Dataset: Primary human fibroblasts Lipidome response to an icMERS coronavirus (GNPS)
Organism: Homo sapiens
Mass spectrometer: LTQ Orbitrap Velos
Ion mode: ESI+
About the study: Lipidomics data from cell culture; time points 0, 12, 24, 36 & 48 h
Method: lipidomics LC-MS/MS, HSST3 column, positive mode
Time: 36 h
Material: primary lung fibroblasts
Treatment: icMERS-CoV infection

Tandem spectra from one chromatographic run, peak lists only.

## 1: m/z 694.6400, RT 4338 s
282.318(2%)|325.216(5%)|327.338(10%)|338.392(6%)|368.398(3%)|369.383(43%)|370.374(100%)|371.397(66%)|508.528(2%)|566.769(5%)|576.779(2%)|618.859(3%)|630.840(15%)|634.665(4%)|636.554(3%)|637.769(2%)|648.866(3%)|676.082(6%)|676.769(16%)|677.833(44%)|685.902(2%)

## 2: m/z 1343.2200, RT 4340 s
680.807(3%)|690.616(3%)|694.800(3%)|706.804(2%)|708.799(33%)|720.830(3%)|723.033(2%)|734.857(12%)|736.039(8%)|736.782(100%)|737.747(11%)|738.882(4%)|740.842(2%)|761.100(2%)|763.061(4%)|763.980(6%)|766.873(4%)|781.858(2%)|782.883(2%)|1089.160(2%)|1189.642(3%)|1211.011(3%)|1216.220(3%)|1325.544(10%)

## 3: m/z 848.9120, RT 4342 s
184.103(6%)|207.253(2%)|217.188(2%)|452.555(2%)|508.287(3%)|521.647(4%)|523.980(3%)|536.050(3%)|547.694(2%)|549.653(37%)|551.601(26%)|575.705(51%)|576.963(3%)|577.748(46%)|579.812(5%)|590.760(3%)|592.676(3%)|602.647(2%)|603.690(4%)|682.949(3%)|736.951(3%)|751.999(2%)|760.935(4%)|773.179(6%)|774.155(5%)|785.988(4%)|789.006(2%)|789.739(3%)|791.045(4%)|795.999(12%)|812.932(5%)|814.065(43%)|816.989(3%)|831.036(54%)|832.020(100%)|833.148(3%)

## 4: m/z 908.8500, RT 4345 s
552.581(3%)|553.598(2%)|577.635(3%)|578.638(11%)|579.635(14%)|580.656(11%)|581.633(11%)|605.713(24%)|606.665(83%)|607.630(100%)|608.661(33%)|609.655(34%)|633.670(3%)|634.689(15%)|635.683(23%)|891.021(3%)|891.948(14%)

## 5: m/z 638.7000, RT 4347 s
619.992(100%)|620.934(7%)

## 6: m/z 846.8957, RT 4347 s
184.073(100%)

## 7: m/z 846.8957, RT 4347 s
184.022(26%)|429.479(21%)|430.420(21%)|519.753(7%)|522.728(4%)|534.692(3%)|547.690(14%)|549.679(5%)|561.586(4%)|563.721(5%)|573.708(5%)|575.740(11%)|576.806(6%)|577.741(5%)|578.707(5%)|580.817(5%)|589.871(4%)|590.785(7%)|591.818(3%)|592.927(4%)|605.929(4%)|661.765(13%)|734.088(12%)|758.986(3%)|786.990(11%)|789.012(10%)|790.936(4%)|794.130(4%)|801.014(6%)|811.048(6%)|812.026(48%)|813.025(5%)|815.240(7%)|819.079(4%)|828.967(100%)|830.001(93%)

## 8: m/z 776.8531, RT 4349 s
184.060(3%)|300.317(2%)|370.453(5%)|385.398(2%)|392.376(6%)|520.744(3%)|758.392(10%)|759.329(36%)|759.944(100%)

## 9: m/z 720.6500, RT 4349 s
94.885(4%)|109.101(6%)|135.116(5%)|166.971(3%)|184.073(100%)|248.870(4%)|256.075(4%)|281.316(4%)|300.325(22%)|305.832(4%)|338.376(16%)|351.231(8%)|352.236(6%)|353.246(9%)|356.385(16%)|515.532(4%)|590.622(5%)|601.517(3%)|702.014(4%)|718.536(5%)

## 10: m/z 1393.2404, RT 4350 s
653.729(10%)|695.705(15%)|708.331(10%)|758.933(11%)|764.976(64%)|765.759(63%)|766.913(85%)|767.776(16%)|781.957(22%)|782.904(15%)|785.842(14%)|788.750(22%)|790.794(67%)|792.861(19%)|802.926(19%)|805.047(12%)|810.002(15%)|983.186(11%)|998.958(11%)|1153.524(11%)|1175.428(20%)|1243.471(11%)|1251.552(11%)|1261.158(10%)|1263.382(10%)|1264.123(12%)|1275.500(12%)|1319.427(10%)|1333.599(18%)|1337.609(11%)|1345.057(9%)|1347.776(18%)|1356.507(12%)|1357.667(12%)|1375.336(100%)|1376.542(16%)

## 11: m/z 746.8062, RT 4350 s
184.023(27%)|338.382(3%)|340.381(16%)|354.387(3%)|369.414(5%)|370.349(9%)|371.437(5%)|379.380(5%)|463.436(2%)|491.538(2%)|519.722(3%)|522.655(2%)|547.498(7%)|590.948(2%)|605.663(79%)|646.967(3%)|648.784(6%)|673.048(2%)|686.735(5%)|688.782(2%)|690.861(5%)|700.907(2%)|702.786(2%)|704.803(3%)|710.977(9%)|711.989(15%)|714.889(2%)|715.743(4%)|716.985(8%)|728.866(59%)|729.903(100%)

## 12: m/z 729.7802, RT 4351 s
165.146(5%)|193.100(4%)|207.205(5%)|253.244(3%)|295.345(4%)|309.327(5%)|323.368(4%)|337.407(6%)|351.310(5%)|379.380(7%)|393.448(8%)|407.476(5%)|421.465(7%)|435.512(7%)|449.536(6%)|505.585(9%)|519.709(8%)|533.604(7%)|547.753(7%)|561.724(8%)|575.779(6%)|589.754(7%)|603.834(10%)|611.796(5%)|617.812(8%)|631.898(7%)|645.786(9%)|659.817(10%)|669.836(3%)|671.756(4%)|673.845(12%)|700.891(5%)|702.928(28%)|710.994(9%)|711.874(100%)|712.904(9%)

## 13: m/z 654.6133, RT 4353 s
211.177(5%)|237.183(8%)|285.245(7%)|292.317(8%)|293.230(6%)|327.397(6%)|347.350(11%)|366.394(6%)|367.315(9%)|415.499(8%)|446.491(7%)|458.526(6%)|467.235(8%)|481.741(6%)|489.676(10%)|493.459(6%)|507.611(14%)|516.671(11%)|542.804(12%)|549.463(7%)|566.672(14%)|578.605(10%)|580.987(14%)|581.622(8%)|583.569(8%)|593.599(7%)|595.809(17%)|596.551(28%)|599.274(37%)|612.737(9%)|618.408(12%)|619.616(16%)|622.778(5%)|636.688(100%)|637.692(38%)|638.401(7%)

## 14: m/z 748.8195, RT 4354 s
111.116(2%)|123.117(2%)|184.073(100%)|185.076(3%)|272.294(5%)|282.314(3%)|300.324(8%)|328.357(5%)|338.378(2%)|356.387(18%)|381.275(3%)|385.271(4%)

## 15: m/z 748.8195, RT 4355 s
184.038(14%)|282.317(3%)|364.356(15%)|370.446(3%)|381.327(85%)|384.443(3%)|385.294(6%)|436.753(2%)|607.752(5%)|660.758(2%)|688.915(2%)|712.802(2%)|713.890(4%)|716.924(2%)|730.192(4%)|730.912(39%)|731.872(100%)|732.499(4%)

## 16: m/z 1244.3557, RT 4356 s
296.331(3%)|324.362(2%)|352.393(5%)|608.668(93%)|609.672(92%)|636.699(97%)|637.703(100%)

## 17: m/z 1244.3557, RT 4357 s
608.799(91%)|609.753(88%)|636.812(98%)|637.794(100%)

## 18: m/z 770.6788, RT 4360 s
369.378(100%)|574.774(2%)|629.738(7%)|637.850(14%)|638.822(39%)|639.813(34%)|751.985(6%)|753.018(14%)|753.810(29%)

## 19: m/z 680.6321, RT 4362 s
341.375(4%)|366.416(5%)|369.424(63%)|383.441(4%)|492.667(100%)|493.430(7%)|494.695(4%)|506.700(4%)|520.774(50%)|521.759(7%)|522.714(7%)|534.702(4%)|547.323(4%)|548.844(13%)|562.657(5%)|564.830(3%)|568.490(6%)|576.828(11%)|590.762(97%)|591.426(5%)|593.087(5%)|593.832(5%)|594.764(5%)|604.810(12%)|606.746(10%)|620.790(10%)|622.670(7%)|623.784(6%)|624.692(20%)|644.781(4%)|645.613(5%)|646.746(4%)|650.884(6%)|662.040(22%)|662.778(67%)|663.668(40%)

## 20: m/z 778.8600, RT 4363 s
356.417(8%)|387.332(4%)|392.347(10%)|408.419(4%)|409.345(3%)|743.838(3%)|760.216(8%)|761.084(28%)|761.944(100%)

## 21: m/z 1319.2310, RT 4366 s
629.695(2%)|680.741(22%)|682.753(6%)|684.316(3%)|692.690(3%)|694.753(11%)|696.971(2%)|708.759(44%)|709.762(10%)|710.772(8%)|722.812(5%)|734.693(2%)|735.724(3%)|736.758(100%)|737.727(2%)|742.803(3%)|959.063(3%)|1052.902(2%)|1107.449(2%)|1187.472(2%)|1231.397(2%)|1259.525(5%)|1261.557(4%)|1273.564(4%)|1283.552(6%)|1296.316(3%)|1300.491(3%)|1301.358(33%)|1302.240(9%)

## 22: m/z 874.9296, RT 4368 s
550.783(3%)|551.667(2%)|575.580(12%)|577.746(6%)|590.830(2%)|601.618(9%)|603.737(3%)|689.887(3%)|801.025(7%)|814.983(2%)|822.022(9%)|839.107(7%)|840.056(100%)|840.967(2%)|857.022(30%)|858.003(35%)

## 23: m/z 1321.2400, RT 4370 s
394.449(7%)|495.435(9%)|581.003(7%)|596.652(9%)|610.914(10%)|616.669(5%)|631.233(6%)|643.008(6%)|663.075(14%)|680.697(8%)|682.500(20%)|694.746(100%)|708.653(17%)|709.872(19%)|710.909(15%)|712.855(7%)|716.887(10%)|722.835(13%)|727.520(7%)|734.745(7%)|736.770(27%)|737.871(23%)|738.924(27%)|789.205(5%)|961.197(9%)|1067.700(11%)|1137.143(26%)|1203.552(7%)|1209.303(6%)|1259.071(6%)|1260.437(7%)|1263.565(16%)|1265.136(8%)|1287.742(14%)|1302.616(15%)|1303.557(73%)

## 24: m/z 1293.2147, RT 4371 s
535.766(12%)|614.755(13%)|654.953(11%)|666.727(28%)|680.738(76%)|681.817(38%)|682.762(35%)|683.450(11%)|685.887(18%)|694.809(31%)|708.854(21%)|709.759(54%)|710.820(11%)|726.826(11%)|807.949(10%)|923.245(14%)|933.085(11%)|1042.033(39%)|1065.265(33%)|1091.400(10%)|1111.981(10%)|1123.925(11%)|1137.311(20%)|1175.483(32%)|1177.472(16%)|1193.336(12%)|1231.543(25%)|1233.872(12%)|1239.659(11%)|1241.414(14%)|1249.433(11%)|1257.361(34%)|1258.554(18%)|1263.274(33%)|1275.485(100%)|1276.508(37%)

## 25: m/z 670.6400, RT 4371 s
278.260(6%)|283.352(5%)|295.293(8%)|369.412(38%)|370.435(62%)|371.444(51%)|372.426(3%)|374.721(4%)|387.224(6%)|414.453(10%)|420.757(5%)|446.799(5%)|483.550(3%)|525.737(4%)|539.790(8%)|542.728(3%)|544.685(7%)|552.855(24%)|553.794(100%)|572.661(18%)|589.946(3%)|594.423(7%)|599.781(4%)|601.677(4%)|611.410(5%)|612.600(10%)|613.601(5%)|625.811(4%)|629.995(5%)|634.918(6%)|642.853(3%)|651.035(5%)|652.028(11%)|652.681(71%)|653.741(28%)|663.123(7%)

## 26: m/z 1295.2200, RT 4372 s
659.748(11%)|668.765(6%)|669.565(7%)|680.772(6%)|692.791(34%)|708.749(43%)|718.797(7%)|734.880(17%)|736.983(20%)|789.797(8%)|832.911(9%)|928.007(6%)|935.186(8%)|1037.131(6%)|1041.071(15%)|1042.222(12%)|1042.924(35%)|1043.927(18%)|1069.150(12%)|1077.463(8%)|1082.349(13%)|1083.199(9%)|1084.090(9%)|1107.272(9%)|1109.678(7%)|1111.247(11%)|1232.469(11%)|1233.457(10%)|1235.664(18%)|1237.342(9%)|1250.881(12%)|1255.996(39%)|1257.360(9%)|1259.341(17%)|1277.527(100%)|1278.480(20%)

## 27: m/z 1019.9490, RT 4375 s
363.383(4%)|367.385(4%)|369.401(100%)|370.365(3%)|595.774(4%)|623.771(5%)|635.786(6%)|637.737(7%)|649.800(24%)|651.745(60%)|655.791(4%)|663.698(11%)|671.834(3%)|677.829(9%)|689.827(28%)|691.900(3%)|695.833(3%)|697.810(16%)|703.752(15%)|717.767(12%)|723.885(11%)|731.790(25%)|735.585(3%)|737.857(41%)|743.907(13%)|745.956(3%)|757.851(7%)|759.892(4%)|771.821(4%)|799.912(4%)|811.888(8%)|826.021(3%)|908.066(4%)|964.080(3%)|1001.517(3%)|1002.194(19%)

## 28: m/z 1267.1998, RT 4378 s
328.339(11%)|604.771(7%)|638.739(41%)|639.833(34%)|640.746(12%)|643.846(8%)|656.660(14%)|658.934(7%)|664.704(12%)|666.790(19%)|667.804(10%)|678.732(16%)|681.383(8%)|684.689(14%)|706.799(9%)|707.947(12%)|710.706(11%)|844.144(11%)|907.218(7%)|1007.236(8%)|1133.408(9%)|1155.283(8%)|1161.190(7%)|1172.529(7%)|1179.467(7%)|1191.572(9%)|1195.603(8%)|1205.393(9%)|1207.538(34%)|1214.633(11%)|1219.508(7%)|1231.591(10%)|1232.494(15%)|1242.344(8%)|1249.474(100%)|1250.380(10%)

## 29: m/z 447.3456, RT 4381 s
85.058(10%)|99.065(11%)|141.036(55%)|149.042(4%)|289.071(100%)|307.153(26%)|429.422(4%)|431.177(7%)

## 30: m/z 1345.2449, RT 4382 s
548.676(4%)|678.891(4%)|694.665(6%)|695.794(10%)|701.960(5%)|706.725(7%)|707.878(5%)|708.799(23%)|709.855(16%)|710.860(9%)|722.745(12%)|734.845(56%)|736.144(5%)|736.815(100%)|737.835(17%)|738.778(12%)|739.703(5%)|740.694(11%)|742.656(5%)|762.578(9%)|768.836(5%)|770.030(4%)|784.905(4%)|960.865(4%)|1013.442(5%)|1018.290(4%)|1037.045(4%)|1270.926(6%)|1282.741(4%)|1284.670(4%)|1285.570(8%)|1287.560(5%)|1291.331(4%)|1313.643(4%)|1327.477(57%)|1328.343(7%)
